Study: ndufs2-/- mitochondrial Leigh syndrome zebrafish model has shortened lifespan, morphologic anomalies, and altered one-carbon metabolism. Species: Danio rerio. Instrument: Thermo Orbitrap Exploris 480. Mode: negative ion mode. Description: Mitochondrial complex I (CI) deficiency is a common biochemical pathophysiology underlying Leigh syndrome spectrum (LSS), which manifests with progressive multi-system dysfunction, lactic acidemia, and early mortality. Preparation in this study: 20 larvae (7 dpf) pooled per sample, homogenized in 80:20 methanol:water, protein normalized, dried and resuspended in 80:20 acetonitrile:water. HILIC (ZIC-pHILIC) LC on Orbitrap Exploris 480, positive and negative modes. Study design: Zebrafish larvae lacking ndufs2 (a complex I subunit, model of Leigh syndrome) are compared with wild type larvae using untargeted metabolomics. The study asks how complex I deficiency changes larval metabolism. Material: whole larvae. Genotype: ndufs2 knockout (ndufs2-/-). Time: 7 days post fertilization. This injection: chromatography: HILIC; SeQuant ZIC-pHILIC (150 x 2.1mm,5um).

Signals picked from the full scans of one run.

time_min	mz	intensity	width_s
12.31	709.056	1.7e5	19
12.31	110.940	1.6e5	20
12.31	395.975	1.5e5	24
12.31	293.998	1.4e5	14
12.31	187.134	1.3e5	11
12.33	685.098	2.1e6	16
12.33	701.072	1.8e6	16
12.33	320.057	1.5e6	14
12.33	320.058	1.5e6	16
12.33	420.988	6.7e5	10
12.33	380.030	6.7e5	14
12.33	687.074	5.7e5	16
12.33	1022.142	5.4e5	10
12.33	320.054	4.9e5	7
12.33	294.994	4.9e5	21
12.33	320.073	4.7e5	16
12.33	328.049	4.4e5	11
12.33	440.009	4.3e5	10
12.33	417.994	3.6e5	11
12.33	110.024	3.6e5	14
12.33	320.052	3.2e5	14
12.33	703.048	2.5e5	13
12.33	586.219	2.4e5	10
12.33	665.079	2.4e5	10
12.33	162.983	1.8e5	115
12.33	372.971	1.6e5	16
12.33	135.946	1.5e5	14
12.33	143.037	1.2e5	20
12.35	110.025	1.3e6	16
12.35	159.528	8.9e5	11
12.35	665.092	8.2e5	13
12.35	280.998	3.8e5	9
12.35	242.056	3.8e5	16
12.35	303.050	3.6e5	17
12.35	80.016	3.4e5	14
12.35	1028.150	2.1e5	16
12.35	418.040	2.0e5	11
12.35	198.041	1.9e5	14
12.35	242.031	1.7e5	11
12.35	194.044	1.6e5	13
12.35	398.040	1.6e5	13
12.35	237.008	1.3e5	9
12.35	214.073	1.3e5	14
12.38	424.037	1.7e6	14
12.38	141.018	1.1e6	7
12.38	172.062	1.1e6	14
12.38	281.249	8.2e5	49
12.38	707.080	5.1e5	21
12.38	258.063	5.0e5	14
12.38	362.019	4.8e5	13
12.38	1006.168	4.6e5	11
12.38	984.186	3.4e5	10
12.38	197.065	2.9e5	16
12.38	1000.160	2.7e5	9
12.38	238.034	2.1e5	17
12.38	402.054	2.1e5	16
12.38	725.030	1.8e5	17
12.38	685.085	1.5e5	14
12.38	80.016	1.5e5	16
12.38	157.051	1.3e5	96
12.40	723.054	6.4e5	21
12.40	302.047	5.8e5	17
12.40	254.982	5.5e5	11
12.40	362.032	4.6e5	14
12.40	665.120	4.6e5	11
12.40	124.041	3.6e5	254
12.40	717.046	3.6e5	16
12.40	1023.145	2.1e5	10
12.40	421.987	1.7e5	13
12.40	344.021	1.5e5	21
12.40	1030.126	1.5e5	14
12.40	681.096	1.4e5	11
12.42	155.002	1.4e6	113
12.42	101.025	1.1e6	57
12.42	117.020	8.2e5	60
12.42	440.009	4.2e5	9
12.42	423.041	4.2e5	13
12.42	226.777	2.1e5	17
12.42	122.025	1.8e5	34
12.42	152.072	1.7e5	16
12.42	1060.097	1.6e5	13
12.42	131.091	1.4e5	17
12.42	327.053	1.4e5	13
12.42	703.072	1.2e5	13
12.42	187.025	1.2e5	52
12.45	169.015	3.0e5	171
12.45	257.240	2.2e5	125
12.45	143.072	2.1e5	133
12.45	85.030	1.8e5	13
12.45	501.018	1.5e5	17
12.45	96.977	1.3e5	17
12.45	213.114	1.2e5	30
12.47	111.009	1.1e6	16
12.47	112.986	8.3e5	165
12.47	193.025	3.8e5	14
12.47	139.004	1.5e5	26
12.50	364.027	6.7e5	17
12.50	227.202	4.9e5	159
12.50	739.028	2.8e5	11
12.50	171.067	1.6e5	125
12.50	483.986	1.6e5	19
12.50	461.992	1.3e5	23
12.52	130.088	1.0e6	34
12.52	191.022	3.5e5	7
12.52	745.036	2.3e5	13
12.52	440.022	2.1e5	24
12.52	767.018	1.7e5	10
12.52	386.009	1.6e5	11
12.52	782.992	1.5e5	9
12.52	191.023	1.3e5	6
12.54	401.983	2.3e5	14
12.54	490.127	1.5e5	10
12.54	261.074	1.3e5	17
12.57	208.935	8.0e5	4
12.57	196.977	6.2e5	11
12.57	462.004	2.1e5	19
12.57	477.978	1.3e5	11
12.59	172.958	2.0e6	7
12.59	134.048	3.1e5	119
12.59	306.077	3.0e5	17
12.59	343.996	1.7e5	17
12.62	208.066	2.1e5	27
12.64	133.015	6.4e5	59
12.64	94.981	5.5e5	19
12.64	154.063	5.4e5	20
12.64	210.932	4.9e5	56
12.64	286.913	3.0e5	21
12.64	176.057	1.6e5	24
12.64	173.057	1.2e5	49
12.66	319.064	2.1e6	16
12.66	208.935	1.4e6	37
12.66	293.177	5.2e5	119
12.66	147.030	2.7e5	27
12.66	329.161	2.6e5	14
12.66	224.166	2.5e5	27
12.66	185.091	2.4e5	16
12.66	309.172	2.3e5	69
12.66	327.182	2.0e5	60
12.66	174.955	1.9e5	14
12.66	288.910	1.6e5	23
12.66	169.099	1.5e5	20
12.66	100.934	1.5e5	13
12.66	236.106	1.3e5	69
12.66	395.190	1.3e5	13
12.66	268.902	1.2e5	9
12.69	313.187	1.7e6	19
12.69	457.021	2.1e5	20
12.69	205.055	1.7e5	17
12.69	287.111	1.3e5	19
12.69	247.089	1.3e5	19
12.69	170.997	1.3e5	43
12.71	227.102	1.2e6	21
12.71	243.076	3.6e5	14
12.71	145.101	3.1e5	11
12.71	265.058	2.4e5	19
12.71	309.105	1.5e5	16
12.71	230.077	1.3e5	22
12.71	173.094	1.2e5	13
12.74	265.149	5.2e5	125
12.78	232.925	7.9e5	23
12.81	116.072	7.1e5	27
12.83	154.948	6.2e5	33
12.83	255.237	1.8e5	19
12.88	225.005	1.6e5	13
12.88	122.025	1.6e5	7
12.90	284.269	1.8e6	6
12.93	178.973	1.5e5	108
12.95	116.929	8.2e5	60
12.98	272.884	8.6e5	47
12.98	257.972	6.9e5	19
12.98	195.907	3.9e5	106
12.98	192.912	2.0e5	72
12.98	178.015	1.8e5	17
13.00	112.052	2.2e6	22
13.00	196.903	1.2e5	67
13.05	252.487	2.6e5	14
13.07	505.981	4.8e5	14
13.07	285.272	1.9e5	121
13.07	426.023	1.8e5	19
13.09	179.015	1.8e6	76
13.09	270.009	1.8e5	17
13.12	173.958	3.3e5	115
13.12	174.955	2.3e5	27
13.12	273.884	1.4e5	59
13.14	131.083	3.4e5	19
13.14	235.954	1.7e5	103
13.14	156.078	1.2e5	17
13.14	233.925	1.2e5	23
13.17	341.193	2.0e5	20
13.19	369.199	2.9e5	13
13.19	271.082	1.4e5	22
13.21	255.108	1.0e6	20
13.21	117.020	5.6e5	11
13.21	238.892	3.3e5	17
13.21	231.064	1.8e5	19
13.24	232.980	2.8e5	105
13.24	337.112	1.5e5	17
13.24	293.064	1.3e5	16
13.26	147.030	1.6e5	6
13.36	112.052	2.0e6	9
13.38	88.041	9.4e5	75
13.38	116.072	7.4e5	36
13.38	117.020	6.8e5	33
13.41	156.991	9.1e5	108
13.41	130.088	8.9e5	33
13.41	122.025	1.8e5	6
13.53	122.025	1.4e5	6
13.55	112.052	1.9e6	11
13.55	272.884	6.8e5	7
13.55	208.935	6.0e5	37
13.55	174.955	1.9e5	24
13.57	449.106	1.6e5	19
13.62	116.929	6.5e5	29
13.65	128.036	2.0e6	6
13.65	112.052	1.8e6	20
13.65	248.974	7.4e5	9
13.65	122.025	1.4e5	11
13.76	179.015	2.2e6	37
13.79	248.974	8.7e5	46
13.79	137.004	5.0e5	72
13.81	221.025	1.7e6	100
13.84	272.884	6.3e5	50
13.86	128.036	2.0e6	14
13.86	116.072	5.9e5	17
13.88	141.017	2.1e6	39
13.88	117.020	6.4e5	36
13.88	223.021	1.4e5	99
13.91	221.025	1.6e6	12
13.91	174.955	1.9e5	29
13.91	262.956	1.5e5	99
13.93	99.007	5.5e5	17
13.96	263.036	1.6e5	45
14.00	172.958	2.2e6	16
14.08	256.237	1.7e6	9
14.08	116.072	6.0e5	14
14.10	388.893	1.9e5	93
14.12	128.036	1.9e6	20
14.15	172.971	1.8e5	102
14.15	122.025	1.4e5	10
14.17	116.929	5.7e5	14
14.17	174.955	1.5e5	20
14.24	256.237	1.6e6	7
14.24	208.935	5.2e5	13
14.27	292.959	2.7e5	75
14.27	116.973	1.3e5	80
14.29	101.025	9.2e5	45
14.29	130.088	8.4e5	55
14.29	116.072	6.2e5	16
14.29	406.903	4.8e5	121
14.29	99.009	2.9e5	27
14.29	370.882	1.5e5	20
14.29	196.971	1.3e5	89
14.29	352.926	1.2e5	65
14.31	112.052	1.8e6	27
14.31	117.020	7.0e5	11
14.31	328.926	5.8e5	77
14.31	256.992	4.6e5	98
14.31	269.213	4.3e5	17
14.31	151.062	3.7e5	212
14.34	172.958	2.1e6	11
14.36	201.026	6.0e5	12
14.36	137.004	5.9e5	39
14.41	112.052	1.6e6	7
14.43	156.991	8.9e5	39
14.43	214.981	4.0e5	83
14.43	270.102	2.4e5	128
14.46	221.025	2.0e6	26
14.46	116.929	5.3e5	10
14.46	148.062	3.9e5	55
14.46	250.948	2.4e5	99
